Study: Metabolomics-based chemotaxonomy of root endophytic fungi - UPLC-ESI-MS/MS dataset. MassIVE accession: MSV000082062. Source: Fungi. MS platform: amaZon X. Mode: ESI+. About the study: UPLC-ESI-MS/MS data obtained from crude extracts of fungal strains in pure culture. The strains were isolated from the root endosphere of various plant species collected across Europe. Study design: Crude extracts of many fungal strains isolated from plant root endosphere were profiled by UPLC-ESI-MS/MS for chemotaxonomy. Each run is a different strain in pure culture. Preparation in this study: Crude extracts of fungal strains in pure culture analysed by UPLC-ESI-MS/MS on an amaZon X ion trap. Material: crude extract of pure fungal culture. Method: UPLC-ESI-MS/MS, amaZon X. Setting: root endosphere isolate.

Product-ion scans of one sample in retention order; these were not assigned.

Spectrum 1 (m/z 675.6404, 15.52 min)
323.3039	28
335.1768	49
336.2250	31
337.2213	100
338.1128	12
391.1782	51
392.2116	32
393.3152	15
419.1699	50
421.3075	17
541.3008	94
542.2103	31
543.2255	12
597.0199	15
637.4102	35
638.4037	14
639.4316	16
641.0402	82
655.4110	22
656.6738	14
657.4651	24
658.4034	26

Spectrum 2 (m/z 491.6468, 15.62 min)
145.0716	1
161.1271	2
163.0977	3
181.1041	2
207.1478	2
217.2116	3
218.0874	1
231.1953	1
241.1531	10
242.1351	3
259.1828	24
260.2098	6
277.2176	22
278.2394	3
295.1608	2
313.1894	3
353.1201	1
377.3073	11
378.2097	1
473.4053	100
474.4083	32
475.4922	2

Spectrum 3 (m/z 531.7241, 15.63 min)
155.0842	15
177.1470	10
181.2091	9
194.9860	20
195.9907	19
251.0549	39
261.0842	9
333.1372	12
335.0540	27
337.1774	9
338.9910	12
349.0957	10
359.3209	9
406.2025	37
421.4591	9
445.1156	10
457.2408	18
463.2940	17
486.2094	14
513.3174	100
514.3875	22
515.2704	25

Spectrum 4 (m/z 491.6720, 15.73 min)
145.1417	2
157.1342	2
161.1458	2
163.0871	4
171.0860	2
207.0900	2
217.2153	4
231.2000	3
241.1646	10
242.1965	3
259.1648	26
260.1821	5
277.2122	26
278.1859	3
313.1602	2
353.2255	3
377.3035	10
403.2722	2
472.7397	2
473.4277	100
474.4097	31
475.3529	2

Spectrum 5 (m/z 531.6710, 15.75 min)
251.1422	24
273.1429	28
291.1572	34
297.2094	28
315.2266	65
333.1433	61
349.0791	41
352.0850	33
373.1155	27
378.2405	24
403.2262	44
420.2150	38
461.3343	29
473.2971	22
485.2760	39
486.2792	79
511.3035	31
513.3832	100
514.4259	28
515.1901	51
523.2719	34
529.2717	20

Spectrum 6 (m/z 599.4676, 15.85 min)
315.1385	12
316.1332	15
329.2406	11
349.1765	11
405.1905	14
432.1631	11
433.2423	30
467.1764	14
514.2762	11
531.2832	20
537.4015	10
537.5734	11
555.2734	32
556.2423	19
579.4940	16
580.4575	100
581.4747	25
582.5583	13
583.3891	10
590.1821	13
597.2589	17
597.4391	14

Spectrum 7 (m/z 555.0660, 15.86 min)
264.3117	11
273.1454	4
281.1475	3
282.3047	4
298.2821	18
299.2948	8
310.2296	18
311.3306	7
313.1513	60
314.1427	12
326.2610	3
327.1774	6
328.1957	5
371.2194	4
378.2406	4
387.2346	3
490.2669	6
493.1786	3
509.4020	7
536.5106	100
537.4559	38
538.4717	8

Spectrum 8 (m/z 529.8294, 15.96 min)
190.8664	2
315.2431	16
316.2096	3
329.3368	3
333.0933	7
334.1665	4
343.8058	2
345.2240	2
359.3016	2
411.3489	2
431.3351	2
435.2625	4
443.5217	3
483.2998	3
485.0529	2
487.4302	2
493.4159	26
495.3656	2
511.3785	100
512.3499	34
513.2128	5
513.4846	2

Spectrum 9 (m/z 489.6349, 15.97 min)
137.0736	20
145.0694	6
155.0953	12
165.1011	23
169.1107	9
173.0984	9
175.0942	6
183.0658	7
187.0906	13
190.9991	8
215.1343	8
229.1703	10
239.1028	21
257.1510	41
258.1498	8
275.1612	100
276.1836	15
293.1809	40
294.1907	10
471.3931	15
472.3533	7
487.3695	8

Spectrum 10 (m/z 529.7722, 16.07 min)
248.2719	7
280.1060	8
282.2302	8
294.1470	7
314.3035	9
315.1751	23
333.1345	9
338.0845	7
380.1448	7
395.1548	8
405.3656	11
433.2766	8
459.9594	9
483.2470	11
484.3498	7
485.3264	10
493.4079	23
494.2093	6
510.4407	11
511.4560	59
512.4630	100
513.4155	51

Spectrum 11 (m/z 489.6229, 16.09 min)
137.0267	32
147.0884	13
155.0398	14
165.1247	24
183.0478	11
187.0433	14
193.0397	10
201.1597	9
205.1358	11
211.1157	11
215.0931	24
229.1100	26
239.1180	26
257.1090	41
275.1350	100
276.0768	14
293.1689	38
391.0959	12
445.1631	15
446.1067	8
471.4325	14
473.3626	10

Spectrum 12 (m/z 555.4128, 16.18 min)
264.2131	6
281.3320	6
298.2434	16
299.2390	11
310.2772	25
311.2162	12
313.1754	5
326.1876	6
347.1947	4
371.1099	4
461.3615	18
462.4152	8
467.1943	7
490.4189	18
491.4781	10
509.4114	8
519.3986	71
520.3876	16
536.5150	100
537.4838	61
538.4749	8
539.4506	5

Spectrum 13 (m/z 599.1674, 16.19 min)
255.2172	26
271.1090	22
307.2603	6
313.1559	100
314.2045	15
315.1626	8
317.1337	20
319.2054	39
433.2912	23
467.2653	9
493.2090	6
511.2354	13
529.3125	41
530.3999	14
531.3894	7
537.1367	7
545.3655	6
554.4490	7
555.2827	22
579.3420	7
580.4446	6
597.3940	27

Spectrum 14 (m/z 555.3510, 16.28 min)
264.2112	9
280.3159	5
282.2448	9
284.2568	4
298.2464	14
299.3323	7
310.2510	24
311.2454	5
313.1662	6
326.3387	9
327.1429	6
328.2876	5
371.2102	7
490.4230	12
491.4529	8
511.2423	11
519.3369	20
535.4276	7
536.5023	100
537.4751	40
538.4763	9
541.2629	6

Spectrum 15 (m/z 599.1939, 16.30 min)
199.0813	21
255.0742	45
313.1809	72
315.0905	29
330.7409	23
371.1778	18
391.2287	18
433.2925	52
449.1440	18
493.1181	22
511.2248	48
512.1820	16
529.3542	33
530.4025	23
555.2629	100
556.2037	41
579.5236	20
580.4330	18
581.3848	22
595.2679	19
597.2382	29
597.4570	18

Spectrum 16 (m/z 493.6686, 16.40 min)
145.0256	2
163.0959	2
173.1466	4
177.1970	4
179.1198	2
187.1478	4
188.1468	2
215.0972	2
219.2418	3
243.2147	25
244.1451	4
261.1886	58
262.1429	11
263.1407	4
279.1928	30
280.2969	5
313.1074	6
377.3692	2
381.1396	2
474.4221	4
475.3908	100
476.4448	24

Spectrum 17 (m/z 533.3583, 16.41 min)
192.8967	11
280.3089	11
317.1781	13
318.1158	10
325.2413	7
349.0116	20
365.0912	11
366.1700	8
410.2722	14
418.1334	19
421.3181	10
442.9292	11
473.1783	14
489.2589	32
490.2094	8
498.0002	10
512.9281	12
514.3655	8
515.3030	23
515.4488	14
516.4924	31
531.3753	100

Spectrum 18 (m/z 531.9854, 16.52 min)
317.1422	26
323.1783	6
335.2802	14
336.1386	7
361.0843	8
377.1768	2
446.9270	1
485.1797	20
485.9700	4
491.3027	4
493.0845	1
501.4299	2
512.0842	4
512.3084	8
513.0441	8
513.4476	100
514.3081	60
515.3347	2
530.1466	9

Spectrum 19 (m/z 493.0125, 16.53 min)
137.0891	9
147.0981	4
161.1117	6
165.0943	6
167.0553	12
168.1228	3
185.0901	4
193.0865	8
217.1715	12
241.1476	16
242.0937	4
243.1825	6
259.1721	21
260.1791	4
261.2054	11
277.1763	100
278.1949	24
279.2303	5
295.2021	72
296.2394	15
473.4379	7
475.3912	18

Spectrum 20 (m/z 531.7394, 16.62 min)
185.1447	7
240.2093	10
290.1748	12
291.1871	5
309.0435	4
317.0872	6
320.8665	8
335.1722	5
349.0968	25
359.1442	27
421.3029	4
445.0532	5
464.9280	4
471.4280	4
474.3344	8
487.2973	4
500.4241	4
511.3657	4
513.4297	100
514.3947	10
515.4789	17
515.7843	6

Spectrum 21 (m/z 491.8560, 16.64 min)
147.0125	6
165.0417	6
167.1374	11
171.0674	9
175.1741	4
177.1353	6
193.0820	6
217.1548	8
231.1824	4
241.1401	10
242.0769	4
243.1622	8
259.1105	9
260.2265	3
261.1850	10
277.1624	100
278.1869	17
279.1310	9
295.2068	57
296.1688	12
445.1722	11
475.4367	15

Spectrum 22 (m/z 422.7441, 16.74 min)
120.1444	1
134.0789	7
148.0936	9
149.1898	2
162.0979	3
176.0813	1
190.0950	1
195.0927	1
296.2574	2
322.2332	11
323.2747	4
324.2823	2
336.2477	100
337.2422	32
338.2744	3
350.2773	8
351.2350	8
352.1457	1
364.2820	2
365.3144	1
366.2701	2
378.2523	1

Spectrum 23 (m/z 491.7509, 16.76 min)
159.1333	10
167.1951	8
177.0761	11
207.0411	8
217.1407	12
241.1544	18
243.1661	17
259.1370	24
260.1464	9
261.1618	18
277.2138	100
278.2092	32
279.2169	20
295.1854	70
296.1519	16
381.1571	19
425.1186	18
445.2205	21
446.2072	19
473.3640	12
474.4499	8
475.3805	42

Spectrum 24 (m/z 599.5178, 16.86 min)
247.1469	17
311.1740	18
319.1155	12
330.9670	16
361.1282	22
405.0977	16
415.2754	21
441.0318	16
463.2258	15
493.1362	14
506.3031	14
507.4504	27
511.1040	15
512.0658	14
531.4043	80
536.4850	13
537.2856	19
539.4460	13
555.1888	100
562.3680	14
565.4691	28
582.4612	13

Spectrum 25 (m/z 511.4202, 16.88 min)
238.9906	24
256.1925	56
283.1244	100
284.1791	43
310.3313	34
325.2093	23
327.1064	25
335.1344	35
342.9966	38
343.2113	47
344.8412	24
369.6685	24
371.1714	62
424.2411	30
442.2009	41
443.1093	28
465.2702	31
466.3462	29
467.1844	82
468.3201	29
493.4581	56
495.2543	30

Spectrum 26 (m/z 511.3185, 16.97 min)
283.0957	47
295.1802	82
326.9497	13
327.1996	21
336.1155	15
338.9209	14
343.1007	100
343.7238	18
371.1296	37
379.2725	15
397.3277	13
428.1727	30
442.0422	14
449.2088	16
465.3537	36
466.2726	21
467.1229	13
468.1665	14
492.3760	16
493.3408	27
494.1648	17
495.2574	48

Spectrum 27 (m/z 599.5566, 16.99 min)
278.0727	5
306.1783	4
317.1646	100
318.2070	14
319.1271	5
343.1833	6
357.2895	4
358.8905	6
400.2646	7
432.2120	5
433.3041	6
437.2093	4
467.2377	4
493.1883	5
537.2111	5
537.4417	5
539.3311	5
555.2058	21
556.1508	11
565.3771	5
582.4297	9
597.3277	8

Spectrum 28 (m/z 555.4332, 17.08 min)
264.2592	8
281.1994	8
282.1761	4
295.1367	13
298.2747	15
299.1476	6
310.1542	15
310.2910	4
311.2538	13
328.1694	6
357.2698	4
371.1376	10
386.9739	6
509.3318	5
510.4410	5
511.1870	14
511.2804	4
536.0541	7
536.4700	100
537.4441	47
538.5015	23
539.3279	14

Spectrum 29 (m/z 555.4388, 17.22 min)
264.1193	5
281.2250	8
282.3417	11
283.1561	5
292.1038	6
298.2192	14
299.1325	7
310.3174	30
327.2637	7
328.2615	5
329.1468	5
347.1138	5
371.2027	6
385.2151	6
463.2891	6
493.2225	8
511.2179	10
521.4433	9
536.4668	100
537.4641	42
538.3394	11
539.3628	5

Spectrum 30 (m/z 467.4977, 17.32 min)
217.1468	14
230.1780	12
239.0629	100
241.1882	12
258.9831	20
267.0312	15
283.1195	29
307.3343	13
310.9948	30
326.3132	19
355.0403	39
355.9560	19
383.0613	15
409.3339	13
421.1152	39
421.2983	19
422.3222	12
423.1901	21
449.4056	15
450.9274	24
451.3810	42
465.1819	17

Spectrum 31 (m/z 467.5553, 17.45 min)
135.1093	34
214.1633	29
239.0314	100
259.0638	69
283.1258	94
284.1413	69
311.0071	43
328.0844	28
330.3657	28
332.7896	28
355.0387	72
381.0722	32
399.0475	37
401.0655	32
421.0042	28
421.2816	59
422.1826	32
423.1976	87
447.0960	28
449.3197	44
451.2157	96
452.3193	32

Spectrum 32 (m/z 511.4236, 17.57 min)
261.0418	26
283.0244	75
327.1166	88
342.7662	33
343.0929	100
345.0766	25
370.9640	24
373.2663	40
449.2512	41
450.4984	23
452.1990	25
464.4083	31
467.1530	34
468.2235	28
476.1682	25
486.9965	24
491.4447	33
492.7254	31
493.1433	34
494.5157	38
495.0575	24
507.2690	28

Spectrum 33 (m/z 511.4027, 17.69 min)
225.0216	26
256.2098	21
271.2255	24
283.2042	51
303.0424	58
327.1067	57
343.0955	73
371.0852	54
372.2050	33
383.1808	27
404.9593	16
423.1442	20
463.4283	16
465.3165	16
467.1668	100
471.1817	17
486.2727	19
492.4419	33
493.1697	48
494.3614	48
495.1707	18
497.0843	18

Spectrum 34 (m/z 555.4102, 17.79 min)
235.0203	5
264.1525	7
281.2363	10
298.3303	17
310.2176	21
311.2028	10
322.0565	6
347.0718	6
367.7106	6
466.2370	4
505.4906	8
511.3188	14
512.2717	7
518.5719	5
530.7094	5
535.6156	5
536.4553	100
537.4902	53
538.4919	12
539.3151	7
545.5220	6
546.2405	6

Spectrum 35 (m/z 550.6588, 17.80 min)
280.2333	13
282.2169	6
287.1503	5
292.2500	8
293.2692	7
294.2161	9
295.2749	5
296.2628	13
298.3372	100
299.3490	22
300.2905	5
313.2945	7
326.2582	8
339.9655	5
343.1768	8
465.2677	13
467.2061	9
510.0667	8
531.3273	5
532.2412	6
533.2135	98
534.2485	16

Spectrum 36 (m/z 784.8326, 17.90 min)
460.3036	33
502.2010	66
566.2421	37
599.4926	95
601.1688	50
601.5436	100
602.4353	54
641.3344	34
675.1786	53
711.8031	56
716.0560	40
727.8970	41
759.9941	84
760.7526	64
764.5290	36
765.8970	38
766.7379	36
767.5321	33
773.1967	34
775.6813	84
776.3968	55
776.7452	46

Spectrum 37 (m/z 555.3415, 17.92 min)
264.2683	10
273.9907	3
280.2692	3
298.2098	16
310.2692	11
328.2730	7
379.1184	4
405.2266	3
508.1735	4
509.2719	3
511.2393	13
512.9852	5
533.5924	4
535.1158	5
536.4718	100
537.1412	3
537.4617	29
538.3292	10
538.6338	5
544.5265	3
545.0873	3
550.6785	6

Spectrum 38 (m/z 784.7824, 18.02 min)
437.3656	48
444.0532	53
505.3466	56
520.3463	98
522.4183	52
523.6837	45
524.0858	81
528.3521	63
529.3599	51
584.5844	48
643.3657	48
702.3343	100
738.2443	59
740.6477	63
741.4948	54
761.7173	65
766.5024	58
768.9620	98
772.8369	46
773.2751	64
777.5536	77
781.6566	45

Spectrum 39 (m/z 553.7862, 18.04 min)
240.1182	6
264.3035	18
280.3139	17
298.2123	32
299.3118	24
300.2253	6
310.2286	24
311.1263	7
325.9281	6
326.1814	14
328.2269	9
490.4184	6
529.1473	8
531.2371	9
532.4894	7
533.6891	6
534.6407	7
535.1428	8
536.5114	100
537.4854	39
544.5200	8
551.6621	11

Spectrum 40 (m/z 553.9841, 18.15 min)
235.0987	6
264.2001	7
280.1675	10
298.1198	12
298.2880	14
299.1476	5
310.1951	16
311.2126	5
326.2342	15
328.2175	5
455.2019	6
467.1461	5
469.3666	4
482.3345	5
493.1887	5
511.2107	15
533.7914	8
534.3756	7
535.1781	11
536.5037	100
537.4811	44
544.4905	5

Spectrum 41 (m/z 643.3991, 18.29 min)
282.2645	18
405.1321	18
468.0380	20
493.0863	20
509.0846	17
511.2056	28
537.1827	39
538.9595	18
549.3403	24
555.1445	23
556.1772	22
581.1625	27
585.0432	27
591.4910	20
599.2536	100
600.2451	28
608.6471	28
610.8969	47
620.0956	40
623.6652	98
624.3553	19
641.2283	37

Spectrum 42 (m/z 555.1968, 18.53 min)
361.8835	23
362.8970	36
466.2406	27
490.8704	29
491.2787	49
493.1293	28
508.0347	31
511.1588	88
512.2412	30
523.8499	31
534.6868	30
534.9056	46
535.2426	25
536.4578	100
538.5957	42
540.6469	38
541.7986	48
542.2709	24
542.5291	24
544.6602	49
545.1785	33
546.2708	37

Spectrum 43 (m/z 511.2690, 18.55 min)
298.9715	44
467.2160	100
471.0362	37
482.3334	43
487.0723	76
488.9062	38
490.9245	52
491.9511	42
492.3768	39
492.6944	54
493.0737	86
493.5956	79
494.8716	49
495.6528	44
497.1327	57
498.9352	43
499.9431	38
500.9233	54
501.7308	37
503.2678	47
504.8152	46
506.5979	43

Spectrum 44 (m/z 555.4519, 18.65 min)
362.8726	45
370.1156	22
491.7664	18
492.9539	21
493.2561	38
494.0211	20
494.5305	41
495.3590	22
496.9402	27
503.1148	18
510.6534	37
511.1896	100
516.9907	43
521.3661	20
523.9180	28
536.5156	41
537.3335	18
537.5214	31
546.6389	28
552.3341	20
552.7705	21
553.6476	20

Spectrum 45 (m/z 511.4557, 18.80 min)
453.1809	27
456.7792	30
460.2729	29
467.2394	100
477.7685	55
487.9151	46
488.3595	62
488.5598	73
489.0737	30
490.5859	33
491.5942	33
492.3329	57
492.7984	41
493.4913	27
495.3259	37
497.8750	32
499.9872	88
501.7393	40
503.4728	77
504.2586	42
505.1807	32
507.5222	29

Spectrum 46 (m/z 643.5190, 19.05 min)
340.2407	32
382.9923	32
467.1775	10
493.2421	17
537.3030	48
550.7776	61
552.9877	57
556.2101	18
568.5172	9
576.5292	9
581.4609	31
596.6537	19
597.2095	66
598.3990	14
599.2288	52
599.8344	12
600.8661	100
612.4570	10
616.4910	44
622.1776	17
622.7712	18
635.3143	33

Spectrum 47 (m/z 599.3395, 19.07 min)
311.3027	23
405.1590	30
415.4625	33
423.1510	12
493.2720	60
498.7711	100
502.2756	31
506.9894	12
525.5707	23
536.6489	25
536.8999	56
542.4901	16
550.7582	37
553.8652	21
558.4904	64
560.9591	83
568.6185	56
575.2704	15
581.2302	23
583.8983	29
584.6747	29
596.2726	13

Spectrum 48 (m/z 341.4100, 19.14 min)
109.0896	32
123.1398	87
142.1708	26
143.1156	24
160.1156	19
228.1779	21
238.8064	23
266.0846	49
267.0221	17
269.0219	17
280.3346	31
281.9595	19
285.2983	100
286.3377	16
293.8267	72
294.8202	94
313.7093	23
317.7112	24
322.0419	44
323.2345	55
324.7406	16
339.7728	29

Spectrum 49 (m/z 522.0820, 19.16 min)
195.1473	21
213.0840	21
227.0842	38
251.2563	51
256.1470	36
265.2717	20
285.9904	23
324.7092	38
353.2408	42
391.2724	51
446.1485	56
448.0846	33
475.9907	18
477.8793	100
489.3030	30
495.3657	81
496.6517	22
504.0529	19
511.9906	45
512.5865	85
516.7466	26
519.4616	19

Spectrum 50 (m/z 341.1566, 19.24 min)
129.0992	24
135.0212	19
163.0533	33
173.2094	26
241.9593	33
247.1985	36
249.1255	25
264.2092	25
265.1779	32
276.1782	20
277.7093	18
285.3253	100
294.0480	27
295.1472	34
297.8029	39
303.2103	71
311.7777	43
318.1190	25
323.2194	35
327.8969	29
334.0229	89
339.3354	39

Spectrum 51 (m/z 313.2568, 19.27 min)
109.0430	24
123.1177	100
126.0532	35
176.8032	29
182.9903	24
200.9906	27
207.2093	28
221.0440	35
236.1156	31
237.1338	25
257.2240	84
268.2730	31
271.7728	32
272.7716	21
279.0642	59
283.8032	43
284.1515	23
285.2634	40
292.9279	29
294.9267	45
295.1986	22
298.2408	31

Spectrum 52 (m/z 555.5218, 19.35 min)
223.0842	15
335.1783	28
349.1157	15
351.2719	13
379.2091	18
438.0236	16
493.2844	26
494.4928	18
504.4290	33
509.6783	19
509.8673	17
510.6781	29
515.2723	18
518.5255	15
535.7413	26
536.0404	30
536.7015	19
544.3969	42
545.4916	100
548.9274	13
550.3975	44
553.0260	19

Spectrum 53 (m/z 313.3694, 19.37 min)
109.0876	53
145.1780	40
192.0843	36
199.1779	69
227.1782	35
238.2107	36
239.1891	51
251.0177	41
253.0617	27
257.1195	53
257.2921	51
268.0966	48
269.9919	48
283.8352	44
286.1161	78
290.8659	35
291.1085	32
291.3089	35
291.8906	39
292.8492	28
295.1017	100
296.2247	32
